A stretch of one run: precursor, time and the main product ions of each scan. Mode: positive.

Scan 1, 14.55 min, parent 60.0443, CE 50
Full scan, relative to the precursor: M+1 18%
42.0337 (1), 43.0178 (37), 60.0443 (100)

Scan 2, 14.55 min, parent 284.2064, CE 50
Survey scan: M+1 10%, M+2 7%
86.1242 (64), 114.6617 (75), 174.4485 (68), 195.1525 (73), 200.2821 (65), 228.4347 (100)

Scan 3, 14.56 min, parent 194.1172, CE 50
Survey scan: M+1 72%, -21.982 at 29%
58.0650 (34), 107.0496 (22), 135.0440 (100), 171.8609 (6), 194.1174 (52)

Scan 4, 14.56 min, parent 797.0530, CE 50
84.0808 (75), 86.0966 (39), 110.0717 (100), 290.3099 (32), 598.5832 (34), 648.2772 (29)

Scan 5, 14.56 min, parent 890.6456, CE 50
575.5982 (100)

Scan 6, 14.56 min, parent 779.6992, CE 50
765.5522 (100)

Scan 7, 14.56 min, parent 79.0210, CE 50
63.9979 (19), 79.0210 (100)

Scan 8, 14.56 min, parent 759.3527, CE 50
86.0965 (65), 86.2281 (46), 110.0709 (100), 111.3146 (38), 131.5471 (44), 165.4290 (48), 204.0728 (44)

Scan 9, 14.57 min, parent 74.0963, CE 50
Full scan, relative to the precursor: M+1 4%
46.0651 (10), 74.0964 (100)

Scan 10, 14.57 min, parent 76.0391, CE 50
40.2471 (69), 40.7843 (78), 46.2418 (70), 52.8800 (86), 59.0144 (83), 59.3548 (67), 64.3233 (70), 65.4306 (78), 71.3904 (70), 76.0394 (100)

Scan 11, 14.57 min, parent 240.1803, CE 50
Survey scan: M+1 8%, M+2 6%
146.5092 (86), 155.4847 (98), 204.3752 (100)

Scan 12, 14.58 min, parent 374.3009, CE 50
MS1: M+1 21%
50.3053 (86), 72.5958 (77), 85.2810 (87), 93.7159 (100), 108.1526 (85), 115.2344 (83), 136.0362 (87)

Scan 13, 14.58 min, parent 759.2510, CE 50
758.9005 (100), 1093.5822 (73), 1131.8811 (72), 1501.3992 (68)

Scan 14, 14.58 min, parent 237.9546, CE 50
55.7998 (56), 64.8958 (55), 72.5120 (59), 164.5048 (58), 182.3332 (61), 187.4789 (63), 194.0062 (64), 196.9289 (91), 223.3690 (74), 228.4264 (100)

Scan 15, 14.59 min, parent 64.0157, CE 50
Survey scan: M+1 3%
45.5807 (100), 48.1042 (90)

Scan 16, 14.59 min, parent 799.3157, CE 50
417.2566 (100)

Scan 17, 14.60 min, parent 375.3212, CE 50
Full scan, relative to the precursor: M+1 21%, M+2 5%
83.5824 (95), 118.4672 (80), 202.6293 (89), 291.5079 (100)

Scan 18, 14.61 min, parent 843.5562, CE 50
415.5028 (100)

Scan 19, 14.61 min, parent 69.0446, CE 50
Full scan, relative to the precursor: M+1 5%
40.3014 (10), 48.6122 (10), 57.0483 (11), 69.0447 (100)

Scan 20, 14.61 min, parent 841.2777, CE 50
461.0524 (100), 601.3748 (83)

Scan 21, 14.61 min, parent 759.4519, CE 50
84.0807 (55), 86.0966 (46), 110.0714 (100), 117.8972 (31), 120.0811 (44), 133.8388 (27), 134.1253 (26), 203.8905 (32), 229.1881 (29)

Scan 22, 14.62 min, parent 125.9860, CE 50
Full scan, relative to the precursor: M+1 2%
41.9512 (39), 54.0743 (36), 80.0493 (41), 84.9598 (62), 108.0445 (100)

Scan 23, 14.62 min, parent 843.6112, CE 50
403.0940 (91), 436.7307 (91), 556.0608 (82), 573.7936 (86), 636.7021 (99), 742.1555 (96), 789.3584 (83), 793.3531 (88), 809.2278 (100), 820.4804 (92)

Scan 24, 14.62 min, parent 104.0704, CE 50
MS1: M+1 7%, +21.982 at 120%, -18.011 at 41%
58.0652 (100)

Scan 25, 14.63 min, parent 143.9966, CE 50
72.0810 (100), 98.0599 (38)

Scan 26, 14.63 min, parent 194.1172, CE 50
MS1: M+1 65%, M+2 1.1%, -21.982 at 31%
58.0652 (25), 107.0490 (23), 135.0441 (100), 194.1172 (66)

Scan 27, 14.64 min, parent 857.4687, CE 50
418.1812 (100)

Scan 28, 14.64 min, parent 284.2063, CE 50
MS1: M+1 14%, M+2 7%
57.4652 (97), 64.5912 (97), 73.4571 (100), 92.8614 (88), 119.5034 (92), 246.9451 (86)

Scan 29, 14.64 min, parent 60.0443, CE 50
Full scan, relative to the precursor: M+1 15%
42.0337 (1), 43.0178 (39), 60.0443 (100)

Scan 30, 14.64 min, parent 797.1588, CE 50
2314.0559 (93), 3225.5952 (100)

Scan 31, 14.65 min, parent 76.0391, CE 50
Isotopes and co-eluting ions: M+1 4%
40.2861 (73), 44.3848 (71), 47.4335 (77), 76.0393 (100)

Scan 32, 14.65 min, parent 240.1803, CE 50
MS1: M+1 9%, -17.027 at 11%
51.9840 (79), 54.0518 (78), 55.9854 (83), 64.8858 (81), 77.1060 (76), 89.9441 (100), 153.1396 (90), 191.8628 (86), 223.1907 (88), 236.9282 (94)

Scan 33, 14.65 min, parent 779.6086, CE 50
426.8585 (86), 488.0999 (87), 493.6830 (79), 530.0128 (74), 560.7802 (82), 613.5953 (75), 627.3188 (79), 674.4856 (75), 680.8306 (78), 755.6947 (100)

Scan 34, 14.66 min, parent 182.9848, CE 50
73.8229 (85), 95.2100 (82), 135.1933 (100), 147.0513 (83), 152.7132 (77)

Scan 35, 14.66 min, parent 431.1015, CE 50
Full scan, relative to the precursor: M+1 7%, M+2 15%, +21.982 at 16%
134.5513 (77), 228.4357 (100), 231.0445 (82), 336.6368 (92), 381.5450 (75)

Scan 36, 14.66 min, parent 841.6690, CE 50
767.4335 (100), 835.5425 (92)

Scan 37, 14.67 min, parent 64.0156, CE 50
40.3085 (93), 48.5002 (90), 49.2980 (94), 51.2041 (100)

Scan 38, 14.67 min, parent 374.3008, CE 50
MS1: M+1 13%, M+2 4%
94.5736 (82), 134.5265 (92), 152.2010 (100), 154.6599 (85), 187.4721 (78)

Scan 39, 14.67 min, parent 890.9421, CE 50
1098.6038 (96), 1461.5830 (80), 3898.9932 (100)

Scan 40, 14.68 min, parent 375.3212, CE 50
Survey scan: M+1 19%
61.0804 (88), 62.4662 (83), 63.5443 (96), 227.3843 (85), 333.1614 (100)

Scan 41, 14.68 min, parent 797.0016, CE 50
937.1393 (97), 3719.6636 (100)

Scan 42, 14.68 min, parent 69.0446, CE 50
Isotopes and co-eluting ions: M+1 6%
41.8127 (9), 69.0447 (100)

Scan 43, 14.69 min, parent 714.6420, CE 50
407.6206 (74), 410.2296 (73), 419.8531 (76), 421.5733 (69), 496.3956 (85), 520.4067 (71), 546.2429 (100), 599.4352 (71), 647.4823 (74), 660.7971 (87)

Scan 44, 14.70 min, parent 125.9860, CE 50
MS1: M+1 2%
41.7453 (29), 45.3091 (36), 49.7623 (35), 51.7128 (29), 53.4352 (33), 108.0446 (100)

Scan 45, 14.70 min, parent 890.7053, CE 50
679.4813 (70), 885.2941 (100)

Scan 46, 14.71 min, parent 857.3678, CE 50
524.6164 (100), 775.4980 (98)

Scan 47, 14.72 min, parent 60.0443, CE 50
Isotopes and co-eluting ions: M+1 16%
42.0338 (3), 43.0178 (37), 60.0443 (100)

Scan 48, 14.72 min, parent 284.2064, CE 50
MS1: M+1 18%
90.4737 (100), 124.9909 (85), 141.9645 (87), 228.4370 (90), 233.4519 (83), 240.4437 (96), 281.0355 (89)

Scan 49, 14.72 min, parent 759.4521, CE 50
84.0810 (56), 86.0965 (90), 110.0713 (100), 115.1261 (36), 120.0809 (73), 129.1023 (74), 164.2035 (34), 167.8672 (38), 231.0444 (34), 463.2372 (39)

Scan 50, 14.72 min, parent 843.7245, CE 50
868.2898 (79), 5179.6143 (89), 5508.6201 (100)

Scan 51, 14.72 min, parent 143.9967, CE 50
61.9813 (33), 72.0808 (100), 98.0603 (54), 122.0796 (33)

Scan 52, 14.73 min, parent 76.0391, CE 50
76.0393 (100)

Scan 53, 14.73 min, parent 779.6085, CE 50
424.9547 (99), 463.9503 (100)

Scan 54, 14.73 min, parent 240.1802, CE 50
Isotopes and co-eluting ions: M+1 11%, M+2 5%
85.9253 (90), 136.8573 (77), 164.1533 (84), 170.1753 (75), 191.1752 (100)

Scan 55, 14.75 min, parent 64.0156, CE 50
45.3581 (93), 51.4611 (94), 59.6775 (100)

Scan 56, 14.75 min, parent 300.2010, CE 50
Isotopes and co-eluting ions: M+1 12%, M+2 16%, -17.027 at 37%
55.0574 (84), 89.0600 (100), 91.0809 (86), 130.0842 (90), 280.7712 (99)

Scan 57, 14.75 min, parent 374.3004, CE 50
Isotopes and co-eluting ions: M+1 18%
57.2045 (79), 65.2461 (79), 76.9133 (86), 110.4532 (94), 180.0525 (86), 228.4352 (100), 237.5184 (94)

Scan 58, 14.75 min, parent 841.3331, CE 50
841.3903 (100), 940.7140 (82), 1781.6876 (87)

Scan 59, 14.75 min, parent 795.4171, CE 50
85.7632 (88), 94.6353 (71), 101.1260 (85), 138.3809 (100), 157.5744 (71), 314.6172 (86), 376.8897 (81), 725.6430 (83)

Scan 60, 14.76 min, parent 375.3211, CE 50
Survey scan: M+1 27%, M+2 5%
57.2952 (100), 58.7945 (92), 72.2417 (98), 300.3831 (99)

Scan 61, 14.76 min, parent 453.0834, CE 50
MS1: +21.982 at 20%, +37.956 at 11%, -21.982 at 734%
106.5835 (93), 119.1437 (100), 166.8204 (100), 198.4510 (97)

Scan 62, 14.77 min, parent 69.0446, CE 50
47.3795 (10), 69.0447 (100)

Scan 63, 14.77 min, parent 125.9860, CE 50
46.8093 (27), 72.6472 (25), 84.9598 (39), 89.4323 (28), 99.0053 (28), 108.0446 (100)

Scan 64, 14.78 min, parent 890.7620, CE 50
704.2621 (100)

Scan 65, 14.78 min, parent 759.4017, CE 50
84.0809 (51), 86.0964 (68), 110.0714 (100), 120.0814 (54), 129.1029 (36), 187.0610 (38), 284.7958 (34)

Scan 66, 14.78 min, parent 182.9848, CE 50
47.6145 (96), 61.5611 (100), 92.4892 (98)

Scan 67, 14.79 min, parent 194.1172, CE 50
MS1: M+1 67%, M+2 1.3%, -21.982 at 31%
58.0652 (27), 107.0495 (15), 135.0438 (100), 194.1173 (65)

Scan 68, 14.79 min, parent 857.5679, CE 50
533.8840 (82), 564.3475 (99), 759.3668 (100)

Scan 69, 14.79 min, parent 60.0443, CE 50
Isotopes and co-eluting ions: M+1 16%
42.0338 (2), 43.0178 (38), 60.0443 (100)

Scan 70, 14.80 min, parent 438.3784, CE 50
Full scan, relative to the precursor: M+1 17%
53.8761 (100), 58.0883 (91), 73.6770 (85), 179.1572 (97), 189.8801 (90), 221.6096 (93)

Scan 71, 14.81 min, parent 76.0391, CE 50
45.9379 (42), 66.8708 (43), 68.6834 (45), 76.0393 (100)

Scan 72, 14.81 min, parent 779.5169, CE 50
428.2426 (79), 443.3158 (92), 457.1836 (89), 475.6456 (85), 493.9359 (92), 503.9896 (78), 524.2729 (80), 546.3674 (100), 638.3447 (78), 678.5437 (89)

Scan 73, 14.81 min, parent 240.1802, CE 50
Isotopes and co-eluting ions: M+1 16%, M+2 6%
55.9489 (97), 74.9656 (94), 79.8874 (96), 223.0742 (100)

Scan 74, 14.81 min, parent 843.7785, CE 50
410.7370 (100), 449.3618 (89), 623.9780 (97), 631.6677 (95)

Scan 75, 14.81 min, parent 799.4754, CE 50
403.6602 (83), 458.3945 (100), 596.0374 (100), 635.3282 (93), 671.0756 (90), 695.2916 (84), 711.4422 (95), 728.8936 (98), 737.3216 (86), 754.1188 (84)

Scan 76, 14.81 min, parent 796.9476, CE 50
414.9333 (86), 462.9713 (88), 474.3915 (90), 480.5434 (80), 581.2109 (87), 601.3545 (94), 627.9850 (83), 634.9895 (79), 680.7919 (82), 723.0414 (100)

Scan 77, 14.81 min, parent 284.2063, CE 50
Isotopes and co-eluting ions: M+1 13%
87.1196 (74), 192.7668 (100), 197.1360 (82), 258.1573 (74)

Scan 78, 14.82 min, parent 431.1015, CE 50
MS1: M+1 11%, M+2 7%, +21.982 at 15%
84.0442 (58), 85.0404 (32), 126.0335 (46), 130.0502 (51), 177.0332 (100), 195.1818 (33), 231.0430 (88), 254.9128 (32), 302.0610 (33), 364.1465 (37)

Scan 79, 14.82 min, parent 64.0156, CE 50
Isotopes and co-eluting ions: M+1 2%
43.5736 (100), 51.7780 (88)

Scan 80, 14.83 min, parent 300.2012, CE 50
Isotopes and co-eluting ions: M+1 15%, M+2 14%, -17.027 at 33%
61.8001 (83), 81.5666 (81), 94.1826 (82), 102.6992 (76), 215.4801 (100), 220.0108 (83)

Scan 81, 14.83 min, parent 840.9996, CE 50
537.8434 (100)

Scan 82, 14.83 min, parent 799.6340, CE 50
426.9894 (76), 449.0720 (89), 490.9251 (79), 496.4998 (98), 498.9229 (90), 517.6274 (84), 541.6121 (78), 704.8978 (100)

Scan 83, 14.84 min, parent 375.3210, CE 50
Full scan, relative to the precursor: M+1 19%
92.0568 (86), 92.9425 (100), 226.1065 (94), 254.8605 (90), 365.0137 (81)

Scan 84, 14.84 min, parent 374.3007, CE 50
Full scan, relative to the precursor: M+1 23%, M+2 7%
56.0297 (97), 56.8228 (90), 85.5979 (100), 107.3475 (86), 159.3070 (87), 247.4915 (79)

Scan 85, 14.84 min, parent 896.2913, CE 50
110.0714 (100), 120.0811 (98), 124.0879 (31), 129.1024 (92), 136.0758 (42)

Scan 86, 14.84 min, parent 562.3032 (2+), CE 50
196.5151 (83), 317.9920 (87), 576.9606 (100)

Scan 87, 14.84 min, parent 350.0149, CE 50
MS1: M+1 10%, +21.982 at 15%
52.6066 (41), 53.7062 (45), 54.0113 (41), 67.2572 (44), 190.0515 (100), 213.9615 (41)

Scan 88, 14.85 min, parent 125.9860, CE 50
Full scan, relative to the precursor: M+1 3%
84.9596 (52), 108.0445 (100), 123.0849 (23)

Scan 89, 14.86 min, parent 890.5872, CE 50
728.6372 (100)

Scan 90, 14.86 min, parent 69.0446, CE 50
46.6555 (9), 56.9940 (11), 59.2781 (10), 64.2962 (9), 69.0448 (100)

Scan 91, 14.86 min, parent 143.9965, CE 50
70.0650 (31), 72.0808 (100), 98.0602 (37)

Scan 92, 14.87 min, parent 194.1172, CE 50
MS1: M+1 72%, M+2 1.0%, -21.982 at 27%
58.0652 (32), 107.0496 (23), 135.0440 (100), 194.1178 (58)

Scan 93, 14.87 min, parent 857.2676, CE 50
737.9747 (100)

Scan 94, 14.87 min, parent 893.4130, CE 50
784.5073 (100)

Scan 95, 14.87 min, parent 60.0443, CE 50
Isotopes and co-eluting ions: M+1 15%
42.0338 (2), 43.0178 (39), 60.0443 (100)

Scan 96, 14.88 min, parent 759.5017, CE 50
84.0806 (63), 86.0962 (62), 110.0712 (100), 120.0810 (36), 129.1030 (34)

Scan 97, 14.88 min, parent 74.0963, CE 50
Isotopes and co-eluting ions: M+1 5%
46.0650 (11), 74.0963 (100)

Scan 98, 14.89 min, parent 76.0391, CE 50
61.9111 (39), 76.0394 (100)

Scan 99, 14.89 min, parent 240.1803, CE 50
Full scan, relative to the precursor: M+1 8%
72.7217 (78), 77.8438 (80), 94.3044 (83), 108.5335 (83), 228.4230 (100), 235.0995 (91)

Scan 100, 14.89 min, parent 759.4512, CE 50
84.0807 (85), 86.0965 (71), 110.0713 (100), 120.0799 (31), 129.1023 (26), 132.0052 (27), 729.2943 (28)

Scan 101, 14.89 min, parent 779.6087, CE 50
441.4316 (87), 521.9875 (100), 606.3866 (88)

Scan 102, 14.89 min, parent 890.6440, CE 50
648.0622 (100)

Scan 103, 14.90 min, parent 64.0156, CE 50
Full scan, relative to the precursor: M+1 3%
45.8311 (96), 46.9954 (100), 48.6496 (94), 50.9305 (94), 54.8359 (78)

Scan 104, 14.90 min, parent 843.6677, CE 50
540.2589 (100)

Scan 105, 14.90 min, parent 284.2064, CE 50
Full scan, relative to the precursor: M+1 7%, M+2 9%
52.2599 (100), 52.4609 (97), 65.6417 (94), 85.4150 (93), 89.0365 (87), 97.5947 (83), 101.3314 (95), 124.3053 (81)

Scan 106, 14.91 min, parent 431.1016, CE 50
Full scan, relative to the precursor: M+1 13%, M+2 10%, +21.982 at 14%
57.0419 (89), 74.7222 (100), 104.2495 (98), 144.6525 (100)

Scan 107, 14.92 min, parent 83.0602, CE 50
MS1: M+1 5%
42.0338 (100), 83.0603 (39)

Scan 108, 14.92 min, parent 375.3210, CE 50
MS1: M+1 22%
53.9553 (82), 81.9037 (89), 103.0813 (88), 115.1450 (86), 124.1575 (90), 222.0038 (85), 250.0859 (100), 257.9442 (82), 264.0102 (84), 269.7487 (87)

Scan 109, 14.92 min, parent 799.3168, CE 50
1598.3235 (92), 1640.9540 (82), 5308.2285 (100)

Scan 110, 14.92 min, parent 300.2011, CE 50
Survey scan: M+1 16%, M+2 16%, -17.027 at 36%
51.1840 (95), 76.3950 (100), 125.2136 (87), 168.0920 (86)

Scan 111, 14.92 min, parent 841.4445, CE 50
652.3788 (98), 841.4525 (100)

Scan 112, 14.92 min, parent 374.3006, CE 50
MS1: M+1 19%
153.1099 (98), 169.8231 (100), 176.9160 (92), 239.2805 (90)

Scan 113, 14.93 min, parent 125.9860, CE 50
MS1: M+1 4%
43.8914 (41), 45.5765 (37), 81.2617 (38), 84.9597 (52), 108.0444 (100)

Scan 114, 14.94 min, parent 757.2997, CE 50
84.0803 (90), 110.0714 (100), 148.1752 (55), 710.8826 (54), 738.4097 (60)

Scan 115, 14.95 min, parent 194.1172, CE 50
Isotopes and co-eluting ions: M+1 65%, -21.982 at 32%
58.0652 (30), 107.0495 (27), 135.0439 (100), 194.1173 (79)

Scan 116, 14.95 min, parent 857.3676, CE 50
512.3906 (84), 615.3489 (100)

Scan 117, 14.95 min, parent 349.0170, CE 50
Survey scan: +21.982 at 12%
58.7684 (76), 94.7190 (74), 137.0456 (72), 141.9246 (77), 145.3518 (81), 228.4290 (100), 240.4474 (86), 269.3905 (73), 289.9987 (72)

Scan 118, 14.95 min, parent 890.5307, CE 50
890.6495 (92), 988.3625 (100), 2579.3516 (82)

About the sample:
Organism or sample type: Homo sapiens (uninfected)
Acquired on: Thermo Orbitrap Exploris 240
Health: uninfected
Material: red blood cells
Time: 8 h
Treatment: vehicle (DMSO)
Sample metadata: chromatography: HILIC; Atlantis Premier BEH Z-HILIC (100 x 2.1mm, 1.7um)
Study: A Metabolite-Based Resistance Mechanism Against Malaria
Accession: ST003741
